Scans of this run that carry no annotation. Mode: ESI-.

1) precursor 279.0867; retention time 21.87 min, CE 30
**main peaks (over 10%)** 115.0503	118.9916	128.0091	187.1191	215.1146	224.8693	243.1097
**other peaks (up to 10%)** 61.9870	65.9721	65.9817	69.0283	112.9845	113.0343	148.0142	157.1333

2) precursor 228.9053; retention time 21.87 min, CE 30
**main peaks (over 10%)** 68.9945	112.9845
**other peaks (up to 10%)** 87.0553	113.0345	115.0502	196.9155	201.0989	228.9056

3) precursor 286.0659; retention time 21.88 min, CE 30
**main peaks (over 10%)** 68.9945	112.9845
**other peaks (up to 10%)** 106.9852	183.9127	217.9792

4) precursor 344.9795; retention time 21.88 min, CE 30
**main peaks (over 10%)** 112.9843	223.2667	280.9832
**other peaks (up to 10%)** 67.8818	68.0548	68.9946	155.0947	166.0211	181.8195

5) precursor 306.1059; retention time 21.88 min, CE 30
**main peaks (over 10%)** 61.9871
**other peaks (up to 10%)** 54.9486	69.0879	122.1489	180.0931	223.2488	223.2633	247.9797

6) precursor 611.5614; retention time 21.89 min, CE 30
**main peaks (over 10%)** 93.0166	220.7736	611.5607
**other peaks (up to 10%)** 54.9429	62.9865	91.0209	94.9957	407.4404	533.2510	537.5545	591.5549

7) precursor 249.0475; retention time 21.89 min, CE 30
**main peaks (over 10%)** 112.9844	154.9729	249.0461

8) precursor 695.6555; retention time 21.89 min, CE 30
**main peaks (over 10%)** 93.0166	695.6554
**other peaks (up to 10%)** 89.0459	91.0210	141.0649	160.0046	243.0250	330.6694

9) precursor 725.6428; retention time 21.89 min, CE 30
**main peaks (over 10%)** 93.0165	112.9845	117.0954	151.1337	210.2334	211.1597	220.9151	241.9608	244.9218	291.1079	298.1019

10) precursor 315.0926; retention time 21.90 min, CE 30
**main peaks (over 10%)** 68.9945	112.9845
**other peaks (up to 10%)** 154.9729	201.0989	222.0387

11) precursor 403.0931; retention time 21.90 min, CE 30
**main peaks (over 10%)** 100.9325	112.9845	115.9196	158.9747
**other peaks (up to 10%)** 52.9876	63.0910	64.9376	99.9244	127.0366	198.9217	302.0789	343.7420

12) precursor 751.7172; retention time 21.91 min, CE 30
**main peaks (over 10%)** 91.0209	93.0166	220.7472	220.7608	345.0524	366.0612	496.5283	514.5934	751.7197
**other peaks (up to 10%)** 65.8924	126.1512	127.1333	173.0048	200.8312	213.8682

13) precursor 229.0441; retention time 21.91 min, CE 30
**main peaks (over 10%)** 68.9945	112.9846
**other peaks (up to 10%)** 87.0552	113.0346	115.0503	196.9155	201.0991

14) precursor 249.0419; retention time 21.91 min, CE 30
**main peaks (over 10%)** 112.9846	154.9730

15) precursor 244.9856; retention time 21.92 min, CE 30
**main peaks (over 10%)** 118.9231	180.9888
**other peaks (up to 10%)** 112.9844	217.1203

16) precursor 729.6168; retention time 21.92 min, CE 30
**main peaks (over 10%)** 102.1185	132.0661	224.0177	357.2517	520.1333	623.4725	707.8606

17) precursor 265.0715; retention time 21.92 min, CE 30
**main peaks (over 10%)** 61.9871	68.9945	112.9846	113.0344	128.0088	129.0126	132.8787	170.9467	229.0936	247.9800
**other peaks (up to 10%)** 73.9159	106.1330	135.8504	201.0969

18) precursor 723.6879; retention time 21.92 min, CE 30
**main peaks (over 10%)** 91.0209	93.0166	519.6331	723.6863
**other peaks (up to 10%)** 69.0480	72.0884	93.9480	117.0442	318.9160	328.7941	706.5679

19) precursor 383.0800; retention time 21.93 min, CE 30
**main peaks (over 10%)** 68.9945	112.9845
**other peaks (up to 10%)** 63.0106	78.8917	173.1545	221.0348	304.8490

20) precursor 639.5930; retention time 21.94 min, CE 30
**main peaks (over 10%)** 93.0166	639.5924
**other peaks (up to 10%)** 51.9252	55.0185	65.9726	71.0658	83.1184	91.0210	92.0322	129.1154	224.0968	225.7540	330.7553	425.1620	428.3250	482.3635	619.5840

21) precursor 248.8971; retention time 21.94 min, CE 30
**main peaks (over 10%)** 68.9945	112.9845	154.9729	248.8987

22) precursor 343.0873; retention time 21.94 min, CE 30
**main peaks (over 10%)** 68.9945	112.9845
**other peaks (up to 10%)** 113.0345	115.0504	229.0944

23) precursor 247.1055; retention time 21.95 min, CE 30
**main peaks (over 10%)** 87.0552	112.9846	113.0345	201.0990	223.9612
**other peaks (up to 10%)** 56.9125	57.0333	59.0490	64.9062	94.0954	103.0390	120.9214	210.9681	213.2321

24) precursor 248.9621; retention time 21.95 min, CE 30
**main peaks (over 10%)** 112.9845	154.9729

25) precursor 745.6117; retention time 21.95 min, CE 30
**main peaks (over 10%)** 133.0089	149.0103	225.9763	294.1217	308.1145	494.2725	699.6019	716.1423	726.1144

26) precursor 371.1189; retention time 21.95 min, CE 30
**main peaks (over 10%)** 68.9945	112.9845
**other peaks (up to 10%)** 53.9171	61.9871	126.9038	153.1064	234.9703	268.8595	315.1795

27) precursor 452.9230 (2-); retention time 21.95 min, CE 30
**main peaks (over 10%)** 112.9845	180.9727	221.5978	248.9610
**other peaks (up to 10%)** 63.8877	68.9945	75.5059	84.9896	105.3587	119.3605	137.6995	152.9776	166.4552	185.3447	186.8993	191.1783	221.5830	301.5264	307.3694	454.4827	752.4649	771.9052

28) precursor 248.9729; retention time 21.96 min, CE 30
**main peaks (over 10%)** 248.9735
**other peaks (up to 10%)** 68.9945	112.9845	154.9730

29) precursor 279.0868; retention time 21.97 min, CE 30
**main peaks (over 10%)** 115.0503	128.0091	187.1194	215.1146	243.1098
**other peaks (up to 10%)** 61.9871	75.0076	87.0551	110.9589	112.9845	113.0346	140.1037	165.0776	224.9182	224.9283	251.1270

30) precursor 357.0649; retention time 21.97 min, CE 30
**main peaks (over 10%)** 68.9945	112.9845

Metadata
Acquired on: Thermo Q Exactive HF-X Orbitrap
Preparation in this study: Plasma fractionated by FPLC (Superose 6); lipids extracted with MTBE/methanol/water with SPLASH internal standard; reversed-phase C30 LC-MS, Q Exactive HF-X, polarity switching, 200-1400 m/z.
Sample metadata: method: reversed phase C30, polarity switching; run type: pooled QC; material: Blood (plasma); sample source: Plasma VLDL Fraction; sec fraction: QC Pool
Data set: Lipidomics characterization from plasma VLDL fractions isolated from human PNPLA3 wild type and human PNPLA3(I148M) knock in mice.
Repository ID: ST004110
